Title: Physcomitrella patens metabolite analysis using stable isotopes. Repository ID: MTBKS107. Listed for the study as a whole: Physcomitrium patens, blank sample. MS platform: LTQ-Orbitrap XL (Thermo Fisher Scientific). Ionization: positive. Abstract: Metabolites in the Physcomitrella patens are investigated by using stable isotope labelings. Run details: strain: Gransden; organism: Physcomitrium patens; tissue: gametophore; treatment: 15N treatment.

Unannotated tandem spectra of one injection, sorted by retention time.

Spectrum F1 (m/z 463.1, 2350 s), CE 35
m/z: 149.2,245.3,371.0,381.3,399.1,412.8,422.1,429.0,442.5,445.0
rel. int.: 0.05,0.08,0.17,0.05,0.08,0.05,0.28,0.05,0.05,1.00

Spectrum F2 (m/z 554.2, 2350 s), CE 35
m/z: 335.4,354.9,371.0,490.6,518.9,535.1,536.0
rel. int.: 0.04,0.05,1.00,0.05,0.20,0.13,0.36

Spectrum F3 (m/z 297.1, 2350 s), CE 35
m/z: 281.1
rel. int.: 1.00

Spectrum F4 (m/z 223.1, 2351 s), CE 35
m/z: 207.1,209.2
rel. int.: 1.00,0.09

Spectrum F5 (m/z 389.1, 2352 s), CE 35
m/z: 149.0,166.9,297.0,371.0
rel. int.: 0.09,0.07,1.00,0.16

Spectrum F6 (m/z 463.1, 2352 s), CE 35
m/z: 193.1,223.1,245.3,371.1,388.8,400.2,422.1,427.2,445.0,446.2
rel. int.: 0.08,0.08,0.05,0.06,0.05,0.10,0.26,0.08,1.00,0.10

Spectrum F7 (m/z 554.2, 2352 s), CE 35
m/z: 355.1,371.0,429.2,509.4,516.2,518.2,518.9,533.1,535.4,536.3
rel. int.: 0.06,1.00,0.06,0.05,0.07,0.14,0.24,0.04,0.23,0.47

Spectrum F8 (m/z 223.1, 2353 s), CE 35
m/z: 207.1,209.0
rel. int.: 1.00,0.09

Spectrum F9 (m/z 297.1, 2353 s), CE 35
m/z: 281.1
rel. int.: 1.00

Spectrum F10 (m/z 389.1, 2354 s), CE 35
m/z: 149.1,166.9,223.1,297.0,370.9
rel. int.: 0.09,0.06,0.05,1.00,0.15

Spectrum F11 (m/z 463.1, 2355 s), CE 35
m/z: 194.2,208.3,370.9,399.1,400.0,416.8,421.9,428.9,445.0,453.6
rel. int.: 0.08,0.09,0.25,0.13,0.08,0.12,0.19,0.15,1.00,0.09

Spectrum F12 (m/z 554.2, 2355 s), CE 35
m/z: 240.7,370.9,447.1,512.9,518.2,519.0,535.6,536.4,537.2,539.7
rel. int.: 0.09,1.00,0.12,0.10,0.20,0.11,0.66,0.43,0.15,0.07

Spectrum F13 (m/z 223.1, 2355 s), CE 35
m/z: 207.1,209.1
rel. int.: 1.00,0.09

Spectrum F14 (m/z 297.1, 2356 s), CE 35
m/z: 281.1
rel. int.: 1.00

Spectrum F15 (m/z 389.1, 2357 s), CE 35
m/z: 149.0,166.8,223.1,296.9,371.1
rel. int.: 0.09,0.06,0.04,1.00,0.12

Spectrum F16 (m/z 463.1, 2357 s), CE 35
m/z: 193.4,194.3,223.0,297.0,371.1,399.2,422.0,427.3,445.0,445.9
rel. int.: 0.12,0.09,0.10,0.08,0.36,0.06,0.27,0.09,1.00,0.11

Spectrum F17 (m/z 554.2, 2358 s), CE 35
m/z: 355.1,371.0,491.2,493.5,512.7,518.1,518.9,535.6,536.4,537.0
rel. int.: 0.05,1.00,0.07,0.07,0.05,0.08,0.38,0.38,0.43,0.06

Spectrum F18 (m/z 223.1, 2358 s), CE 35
m/z: 207.0,209.1
rel. int.: 1.00,0.08

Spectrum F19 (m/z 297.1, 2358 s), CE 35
m/z: 281.1
rel. int.: 1.00

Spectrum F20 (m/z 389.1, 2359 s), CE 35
m/z: 149.2,166.8,223.2,296.9,370.9
rel. int.: 0.11,0.07,0.05,1.00,0.16

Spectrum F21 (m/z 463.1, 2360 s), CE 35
m/z: 149.0,194.1,207.5,371.0,381.2,417.0,422.1,427.3,445.0,446.4
rel. int.: 0.07,0.09,0.11,0.10,0.06,0.09,0.19,0.07,1.00,0.09

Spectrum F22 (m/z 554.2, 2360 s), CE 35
m/z: 355.1,371.0,429.1,473.0,491.2,516.0,518.6,519.3,535.5,536.3
rel. int.: 0.07,1.00,0.07,0.16,0.10,0.07,0.32,0.06,0.28,0.50

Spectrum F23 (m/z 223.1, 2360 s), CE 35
m/z: 207.1,209.1
rel. int.: 1.00,0.08

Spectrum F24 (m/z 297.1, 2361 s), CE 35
m/z: 281.1
rel. int.: 1.00

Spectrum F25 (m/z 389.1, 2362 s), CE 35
m/z: 149.1,167.0,223.0,296.9,370.9
rel. int.: 0.11,0.07,0.05,1.00,0.17

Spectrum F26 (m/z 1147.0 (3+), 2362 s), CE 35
m/z: 763.0,806.8,807.6,835.3,836.1,942.8,1000.1,1035.3,1036.2,1128.8
rel. int.: 0.34,1.00,0.47,0.33,0.49,0.35,0.67,0.34,0.51,0.33

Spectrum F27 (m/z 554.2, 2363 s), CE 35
m/z: 371.0,391.3,436.1,497.6,509.4,518.0,518.9,534.7,535.3,536.3
rel. int.: 1.00,0.05,0.05,0.07,0.05,0.12,0.18,0.08,0.21,0.47

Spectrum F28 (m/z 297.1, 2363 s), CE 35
m/z: 281.1
rel. int.: 1.00

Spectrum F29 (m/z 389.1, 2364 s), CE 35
m/z: 149.1,166.8,223.1,297.0,371.0
rel. int.: 0.10,0.07,0.04,1.00,0.10

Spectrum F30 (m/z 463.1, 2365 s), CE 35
m/z: 193.2,223.1,281.2,296.9,371.1,399.4,422.2,444.9,445.6,453.8
rel. int.: 0.08,0.10,0.05,0.10,0.15,0.08,0.24,1.00,0.15,0.06

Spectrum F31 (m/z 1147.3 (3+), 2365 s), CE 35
m/z: 763.2,806.8,807.5,808.2,835.8,836.7,942.8,999.9,1036.3,1093.5
rel. int.: 0.79,1.00,0.85,0.44,0.54,0.57,0.51,0.47,0.98,0.77

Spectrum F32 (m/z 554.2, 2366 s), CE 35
m/z: 336.1,355.2,364.1,371.0,445.6,508.2,518.2,518.9,535.0,536.0
rel. int.: 0.08,0.10,0.07,1.00,0.07,0.12,0.07,0.20,0.11,0.58

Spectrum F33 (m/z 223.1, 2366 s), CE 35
m/z: 207.0,209.0
rel. int.: 1.00,0.08

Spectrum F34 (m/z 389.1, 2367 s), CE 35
m/z: 149.1,166.9,223.2,296.9,371.0
rel. int.: 0.10,0.08,0.04,1.00,0.15

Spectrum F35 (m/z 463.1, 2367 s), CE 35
m/z: 194.1,194.9,209.2,223.2,296.9,371.0,417.1,422.1,427.4,445.0
rel. int.: 0.08,0.08,0.07,0.06,0.11,0.10,0.08,0.12,0.07,1.00

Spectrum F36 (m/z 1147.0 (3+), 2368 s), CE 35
m/z: 762.7,806.1,807.0,835.7,943.4,999.8,1036.1,1093.0,1767.5,1825.3
rel. int.: 0.31,0.33,1.00,0.46,0.31,0.60,0.23,0.30,0.27,0.27

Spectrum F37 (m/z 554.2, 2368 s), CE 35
m/z: 355.0,370.9,429.1,491.2,518.4,522.6,530.6,535.5,536.2,544.5
rel. int.: 0.08,1.00,0.08,0.13,0.41,0.06,0.09,0.29,0.72,0.08

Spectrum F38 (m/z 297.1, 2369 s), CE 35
m/z: 281.1
rel. int.: 1.00

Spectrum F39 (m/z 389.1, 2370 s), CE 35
m/z: 149.1,167.1,223.1,297.0,371.0
rel. int.: 0.10,0.06,0.04,1.00,0.15

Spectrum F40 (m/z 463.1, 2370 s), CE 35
m/z: 223.2,296.8,349.4,371.3,399.2,417.3,422.2,427.1,444.9
rel. int.: 0.06,0.07,0.06,0.15,0.08,0.14,0.21,0.11,1.00

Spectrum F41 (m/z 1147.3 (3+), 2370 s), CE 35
m/z: 763.3,806.7,807.5,835.8,836.7,943.2,999.9,1000.8,1093.5,1825.3
rel. int.: 0.57,0.61,1.00,0.43,0.50,0.51,0.54,0.40,0.40,0.40

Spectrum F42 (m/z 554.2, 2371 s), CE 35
m/z: 184.3,355.2,371.0,429.3,512.5,513.4,518.4,519.1,535.5,536.4
rel. int.: 0.07,0.10,1.00,0.07,0.14,0.09,0.29,0.07,0.46,0.82

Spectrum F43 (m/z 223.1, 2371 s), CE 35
m/z: 207.1,209.1
rel. int.: 1.00,0.08

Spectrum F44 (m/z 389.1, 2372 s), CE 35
m/z: 149.1,166.9,223.1,297.0,370.9
rel. int.: 0.11,0.07,0.05,1.00,0.16

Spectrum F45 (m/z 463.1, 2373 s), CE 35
m/z: 194.2,207.1,223.0,297.0,371.0,399.1,416.8,422.2,427.2,445.0
rel. int.: 0.09,0.09,0.08,0.08,0.12,0.13,0.14,0.18,0.09,1.00

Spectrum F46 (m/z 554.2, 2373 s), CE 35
m/z: 281.2,355.4,364.1,371.1,512.7,518.4,519.1,534.5,536.2,537.1
rel. int.: 0.06,0.06,0.05,1.00,0.11,0.18,0.19,0.08,0.78,0.06

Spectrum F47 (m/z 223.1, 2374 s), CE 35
m/z: 207.1,209.0
rel. int.: 1.00,0.09

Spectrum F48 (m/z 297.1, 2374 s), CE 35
m/z: 281.1
rel. int.: 1.00

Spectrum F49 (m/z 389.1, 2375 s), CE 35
m/z: 149.1,166.9,223.1,297.0,371.0
rel. int.: 0.10,0.06,0.05,1.00,0.14

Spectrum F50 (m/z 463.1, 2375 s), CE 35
m/z: 193.2,223.1,342.6,371.0,400.1,416.8,422.1,444.3,445.1,445.8
rel. int.: 0.13,0.16,0.09,0.19,0.09,0.09,0.36,0.28,1.00,0.12

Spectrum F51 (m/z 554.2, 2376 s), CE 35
m/z: 271.7,355.2,371.1,375.4,512.6,517.6,518.5,535.6,536.5,537.3
rel. int.: 0.05,0.07,1.00,0.05,0.17,0.05,0.15,0.43,0.36,0.08

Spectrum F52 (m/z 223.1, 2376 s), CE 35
m/z: 207.0,209.1
rel. int.: 1.00,0.08

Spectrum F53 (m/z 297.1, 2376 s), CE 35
m/z: 281.1
rel. int.: 1.00

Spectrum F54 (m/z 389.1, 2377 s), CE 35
m/z: 149.1,166.8,223.2,297.0,370.9
rel. int.: 0.10,0.06,0.05,1.00,0.17

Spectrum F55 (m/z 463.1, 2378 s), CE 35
m/z: 193.2,207.2,223.1,297.0,371.0,398.9,399.9,421.9,427.0,445.0
rel. int.: 0.07,0.05,0.06,0.07,0.12,0.16,0.09,0.10,0.05,1.00

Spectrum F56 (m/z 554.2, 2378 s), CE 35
m/z: 222.9,371.0,413.9,490.7,508.0,512.8,518.1,518.7,535.9,536.7
rel. int.: 0.07,1.00,0.07,0.16,0.10,0.13,0.17,0.48,0.92,0.28

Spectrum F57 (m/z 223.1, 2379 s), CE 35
m/z: 207.1,209.0
rel. int.: 1.00,0.09

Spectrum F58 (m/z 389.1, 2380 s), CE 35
m/z: 149.0,166.9,223.2,296.9,371.0
rel. int.: 0.10,0.08,0.05,1.00,0.13

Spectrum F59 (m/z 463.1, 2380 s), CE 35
m/z: 192.9,207.1,209.2,297.1,371.1,373.5,422.0,427.3,444.2,445.0
rel. int.: 0.08,0.11,0.06,0.08,0.22,0.07,0.16,0.06,0.11,1.00

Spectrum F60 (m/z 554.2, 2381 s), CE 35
m/z: 355.2,371.1,473.4,491.5,508.0,515.9,517.7,518.9,535.5,536.3
rel. int.: 0.10,1.00,0.05,0.07,0.04,0.05,0.07,0.28,0.31,0.30

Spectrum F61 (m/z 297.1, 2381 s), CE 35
m/z: 281.1
rel. int.: 1.00

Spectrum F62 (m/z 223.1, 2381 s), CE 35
m/z: 207.1,209.0
rel. int.: 1.00,0.09

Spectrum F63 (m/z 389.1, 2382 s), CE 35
m/z: 149.1,166.9,223.2,297.0,371.0
rel. int.: 0.11,0.08,0.05,1.00,0.12

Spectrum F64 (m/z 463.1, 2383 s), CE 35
m/z: 223.2,296.7,370.9,400.2,417.4,422.3,427.0,444.4,445.2,446.7
rel. int.: 0.14,0.05,0.11,0.08,0.08,0.12,0.06,0.22,1.00,0.07

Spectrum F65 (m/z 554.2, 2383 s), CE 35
m/z: 223.1,352.6,355.2,371.0,513.5,516.5,517.8,518.9,535.9,536.7
rel. int.: 0.06,0.05,0.08,1.00,0.05,0.07,0.08,0.29,0.65,0.17

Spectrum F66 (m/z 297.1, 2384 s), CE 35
m/z: 281.1
rel. int.: 1.00

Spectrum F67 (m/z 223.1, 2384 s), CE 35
m/z: 207.1,209.1
rel. int.: 1.00,0.08

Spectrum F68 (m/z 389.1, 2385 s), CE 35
m/z: 149.1,166.9,223.1,297.0,371.0
rel. int.: 0.10,0.07,0.05,1.00,0.14

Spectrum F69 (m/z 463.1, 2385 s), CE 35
m/z: 193.1,194.0,297.0,371.0,403.7,422.2,427.0,439.8,444.4,445.2
rel. int.: 0.08,0.09,0.16,0.15,0.06,0.07,0.10,0.06,0.32,1.00

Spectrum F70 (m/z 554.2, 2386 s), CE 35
m/z: 223.1,371.0,477.4,512.8,517.3,518.6,519.3,535.2,536.1
rel. int.: 0.04,1.00,0.04,0.08,0.05,0.22,0.06,0.19,0.53

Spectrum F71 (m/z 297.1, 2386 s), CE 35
m/z: 281.1
rel. int.: 1.00

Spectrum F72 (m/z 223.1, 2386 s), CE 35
m/z: 207.1,209.1
rel. int.: 1.00,0.09

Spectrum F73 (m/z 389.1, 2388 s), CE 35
m/z: 149.1,166.9,223.1,296.9,371.0
rel. int.: 0.12,0.07,0.05,1.00,0.16

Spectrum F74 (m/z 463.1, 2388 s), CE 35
m/z: 193.2,207.0,223.1,296.8,371.2,399.0,417.3,422.0,444.4,445.2
rel. int.: 0.12,0.09,0.07,0.08,0.17,0.09,0.09,0.25,0.37,1.00

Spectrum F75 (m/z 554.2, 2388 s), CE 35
m/z: 354.9,371.0,473.2,516.2,518.1,519.0,535.8,536.4,537.2,554.2
rel. int.: 0.10,1.00,0.08,0.14,0.10,0.28,0.43,0.54,0.09,0.08

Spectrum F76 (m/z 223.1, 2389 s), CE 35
m/z: 207.1,209.0
rel. int.: 1.00,0.08

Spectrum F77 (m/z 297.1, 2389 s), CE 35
m/z: 281.1
rel. int.: 1.00

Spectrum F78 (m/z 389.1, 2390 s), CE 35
m/z: 149.1,166.9,223.1,297.0,370.9
rel. int.: 0.11,0.07,0.05,1.00,0.16

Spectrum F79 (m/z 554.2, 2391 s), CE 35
m/z: 360.0,371.0,453.3,516.4,517.2,518.1,518.9,522.2,535.4,536.4
rel. int.: 0.07,1.00,0.07,0.05,0.06,0.11,0.40,0.04,0.35,0.61

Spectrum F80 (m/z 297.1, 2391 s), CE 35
m/z: 281.1
rel. int.: 1.00

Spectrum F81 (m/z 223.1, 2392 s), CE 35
m/z: 207.1,209.1
rel. int.: 1.00,0.09

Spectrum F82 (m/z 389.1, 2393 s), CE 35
m/z: 149.0,166.8,296.9,371.1
rel. int.: 0.10,0.07,1.00,0.12

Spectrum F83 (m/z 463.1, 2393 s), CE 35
m/z: 195.1,223.2,370.8,381.6,399.0,417.2,422.1,436.0,444.3,445.1
rel. int.: 0.06,0.07,0.09,0.08,0.06,0.08,0.19,0.07,0.10,1.00

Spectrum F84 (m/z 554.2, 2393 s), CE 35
m/z: 355.2,370.4,371.0,517.3,518.4,519.0,534.3,535.2,536.3,537.3
rel. int.: 0.08,0.13,1.00,0.07,0.15,0.18,0.08,0.32,0.56,0.13

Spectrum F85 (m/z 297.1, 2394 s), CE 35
m/z: 281.1
rel. int.: 1.00

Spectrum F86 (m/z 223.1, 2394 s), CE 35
m/z: 207.1,209.1
rel. int.: 1.00,0.09

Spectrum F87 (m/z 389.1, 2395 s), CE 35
m/z: 149.2,166.9,223.1,297.0,371.0
rel. int.: 0.10,0.07,0.05,1.00,0.14

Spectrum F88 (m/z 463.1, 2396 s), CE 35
m/z: 193.0,194.1,297.1,370.9,381.3,399.3,422.0,427.1,444.9,445.9
rel. int.: 0.07,0.07,0.07,0.35,0.07,0.09,0.28,0.11,1.00,0.06

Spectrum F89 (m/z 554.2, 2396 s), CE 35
m/z: 355.3,371.0,472.6,491.1,508.3,512.5,518.4,519.1,535.8,536.5
rel. int.: 0.16,1.00,0.08,0.06,0.07,0.08,0.27,0.24,0.30,0.26

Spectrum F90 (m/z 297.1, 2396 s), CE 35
m/z: 281.1
rel. int.: 1.00

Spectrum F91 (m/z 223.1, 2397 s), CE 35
m/z: 207.1,209.0
rel. int.: 1.00,0.09

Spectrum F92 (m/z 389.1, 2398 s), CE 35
m/z: 149.1,166.9,223.0,297.0,370.9
rel. int.: 0.09,0.07,0.04,1.00,0.14

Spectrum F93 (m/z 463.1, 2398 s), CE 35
m/z: 149.0,207.1,208.1,209.1,399.3,422.3,427.2,428.9,439.6,445.1
rel. int.: 0.05,0.06,0.07,0.08,0.05,0.18,0.05,0.05,0.05,1.00

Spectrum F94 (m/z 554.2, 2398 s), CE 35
m/z: 355.3,371.0,410.5,445.1,466.3,491.2,516.2,518.8,535.8,536.5
rel. int.: 0.07,1.00,0.06,0.09,0.08,0.06,0.07,0.35,0.55,0.35

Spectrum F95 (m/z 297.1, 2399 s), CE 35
m/z: 281.1
rel. int.: 1.00

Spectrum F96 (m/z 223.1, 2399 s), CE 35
m/z: 207.1,209.1
rel. int.: 1.00,0.08

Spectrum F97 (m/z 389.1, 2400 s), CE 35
m/z: 149.1,166.9,223.2,296.9,370.9
rel. int.: 0.10,0.07,0.05,1.00,0.14

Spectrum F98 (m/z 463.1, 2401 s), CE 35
m/z: 192.2,296.8,370.9,399.3,418.2,422.2,427.1,429.0,444.5,445.1
rel. int.: 0.08,0.09,0.17,0.09,0.07,0.36,0.11,0.13,0.33,1.00

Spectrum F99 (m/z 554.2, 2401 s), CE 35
m/z: 355.1,370.4,371.0,508.2,512.6,516.5,517.8,518.8,535.7,536.4
rel. int.: 0.13,0.21,1.00,0.16,0.11,0.16,0.11,0.37,0.61,0.74

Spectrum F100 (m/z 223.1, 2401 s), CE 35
m/z: 207.1,209.1
rel. int.: 1.00,0.09

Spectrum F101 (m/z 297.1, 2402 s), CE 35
m/z: 281.0
rel. int.: 1.00

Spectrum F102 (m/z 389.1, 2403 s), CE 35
m/z: 149.1,167.0,297.0,371.1
rel. int.: 0.11,0.05,1.00,0.12

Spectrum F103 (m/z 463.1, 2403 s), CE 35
m/z: 193.1,195.1,209.1,297.0,319.5,371.0,421.6,422.2,444.3,445.1
rel. int.: 0.10,0.08,0.11,0.12,0.08,0.21,0.13,0.56,0.16,1.00

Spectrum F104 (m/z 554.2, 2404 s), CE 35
m/z: 335.1,355.2,371.1,403.2,481.5,507.8,509.2,518.9,535.9,536.9
rel. int.: 0.06,0.09,1.00,0.06,0.05,0.05,0.04,0.36,0.60,0.14

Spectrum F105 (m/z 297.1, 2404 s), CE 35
m/z: 281.1
rel. int.: 1.00

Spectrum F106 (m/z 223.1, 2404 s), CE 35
m/z: 207.1,209.1
rel. int.: 1.00,0.09

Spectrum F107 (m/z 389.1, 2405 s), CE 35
m/z: 149.1,166.9,223.0,296.9,371.1
rel. int.: 0.10,0.08,0.05,1.00,0.14

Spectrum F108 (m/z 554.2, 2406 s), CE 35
m/z: 370.9,419.2,429.3,444.9,512.5,513.3,517.9,518.9,534.9,536.2
rel. int.: 1.00,0.12,0.07,0.06,0.17,0.08,0.24,0.31,0.13,0.82

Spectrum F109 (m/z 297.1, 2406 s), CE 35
m/z: 281.1
rel. int.: 1.00

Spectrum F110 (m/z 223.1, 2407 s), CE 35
m/z: 207.1,209.1
rel. int.: 1.00,0.10

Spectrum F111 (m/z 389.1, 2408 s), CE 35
m/z: 149.1,166.8,223.1,296.9,371.0
rel. int.: 0.10,0.07,0.05,1.00,0.15

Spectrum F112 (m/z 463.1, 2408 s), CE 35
m/z: 193.0,223.2,297.1,370.9,422.1,426.4,429.1,439.8,445.1,448.1
rel. int.: 0.06,0.11,0.06,0.14,0.44,0.06,0.08,0.10,1.00,0.06

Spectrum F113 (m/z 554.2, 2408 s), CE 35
m/z: 371.0,376.6,454.5,498.9,508.4,509.8,518.0,518.9,535.5,536.4
rel. int.: 1.00,0.06,0.07,0.05,0.06,0.11,0.32,0.38,0.36,0.51

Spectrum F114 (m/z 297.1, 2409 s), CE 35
m/z: 281.1
rel. int.: 1.00

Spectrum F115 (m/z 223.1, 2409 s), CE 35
m/z: 207.1,209.1
rel. int.: 1.00,0.08

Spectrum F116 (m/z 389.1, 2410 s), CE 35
m/z: 149.1,166.8,223.2,297.0,371.0
rel. int.: 0.11,0.07,0.04,1.00,0.16

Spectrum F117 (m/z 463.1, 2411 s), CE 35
m/z: 207.2,371.0,399.4,417.0,422.1,427.2,439.3,445.0,448.0,463.0
rel. int.: 0.09,0.11,0.07,0.10,0.77,0.14,0.06,1.00,0.06,0.06

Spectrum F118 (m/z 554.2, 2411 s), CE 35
m/z: 286.1,371.0,429.4,473.4,509.0,517.3,518.5,519.2,535.7,536.7
rel. int.: 0.06,1.00,0.10,0.06,0.11,0.11,0.52,0.11,0.33,0.68
